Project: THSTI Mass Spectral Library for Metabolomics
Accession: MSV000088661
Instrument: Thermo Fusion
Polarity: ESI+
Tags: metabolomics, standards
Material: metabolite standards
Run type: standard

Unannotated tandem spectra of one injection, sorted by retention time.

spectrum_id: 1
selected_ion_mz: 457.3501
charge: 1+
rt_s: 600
productMz: [457.3498,163.9765,395.4548,54.9407,72.0983,125.9544]
intensity: [100,3,3,3,3,3]

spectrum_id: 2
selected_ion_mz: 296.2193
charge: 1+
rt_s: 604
productMz: [173.5264,173.5169,84.9603,66.2828,286.1349,74.2696,114.7435,137.7532,55.6980,66.6685]
intensity: [100,45,14,7,7,7,6,6,6,5]

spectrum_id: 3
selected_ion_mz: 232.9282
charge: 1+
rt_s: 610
productMz: [173.5203,84.9601,173.5297,65.7864,117.2614,68.3343,146.7765,105.6241,141.8082,63.5772,55.0821,58.5714,66.2753]
intensity: [100,28,15,5,4,4,4,4,4,4,4,4,4]

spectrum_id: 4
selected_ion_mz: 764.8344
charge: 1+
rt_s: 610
productMz: [288.9221,220.9346,90.9774,158.9656,432.8359,367.7705,632.0529,481.7813,527.1889,437.0890,616.0908,547.8001,225.7837,182.8539]
intensity: [100,40,24,6,4,4,4,4,4,4,4,4,4,4]

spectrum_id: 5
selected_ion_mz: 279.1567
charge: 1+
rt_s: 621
productMz: [149.0236,219.0572,158.9292,84.9600,201.0465,80.9486,176.9399,204.9350,186.9243,232.9296,214.9193,187.0736,103.1392]
intensity: [100,46,20,15,14,12,12,11,8,5,2,2,2]

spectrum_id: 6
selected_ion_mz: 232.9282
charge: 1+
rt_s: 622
productMz: [173.5270,173.5175,84.9605,78.9627,145.9379,75.3400,218.5972,54.5591,68.5240,153.2838]
intensity: [100,74,28,6,6,6,5,5,5,5]

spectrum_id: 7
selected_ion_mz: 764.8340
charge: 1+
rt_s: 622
productMz: [288.9223,220.9347,90.9774,158.9650,579.5994,395.0043,285.7431]
intensity: [100,39,19,7,4,4,3]

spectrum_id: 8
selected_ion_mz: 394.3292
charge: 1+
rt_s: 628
productMz: [134.0975,64.0719,57.9320,72.8945,82.0380]
intensity: [100,84,68,68,63]

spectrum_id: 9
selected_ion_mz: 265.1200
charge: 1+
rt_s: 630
productMz: [84.9604,150.1440,257.2905,199.1288,58.0640,120.9560]
intensity: [100,53,48,46,45,44]

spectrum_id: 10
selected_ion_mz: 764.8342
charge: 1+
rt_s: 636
productMz: [288.9220,220.9349,90.9774,158.9653,375.4034,226.9527,320.9198,144.8937,266.8198,196.1287,300.3216,718.9108,226.1791,156.9057]
intensity: [100,34,23,6,5,4,4,4,4,4,4,4,3,3]

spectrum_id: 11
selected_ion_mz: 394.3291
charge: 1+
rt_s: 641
productMz: [161.0584,52.0477,226.0468,351.3459,205.2305]
intensity: [100,100,95,93,91]

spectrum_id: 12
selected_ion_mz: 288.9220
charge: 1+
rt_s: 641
productMz: [90.9775,173.5269,173.5173,50.1375,123.7167,63.7568,55.2659,82.1441,101.4518,52.5223]
intensity: [100,16,12,2,2,2,2,2,2,2]
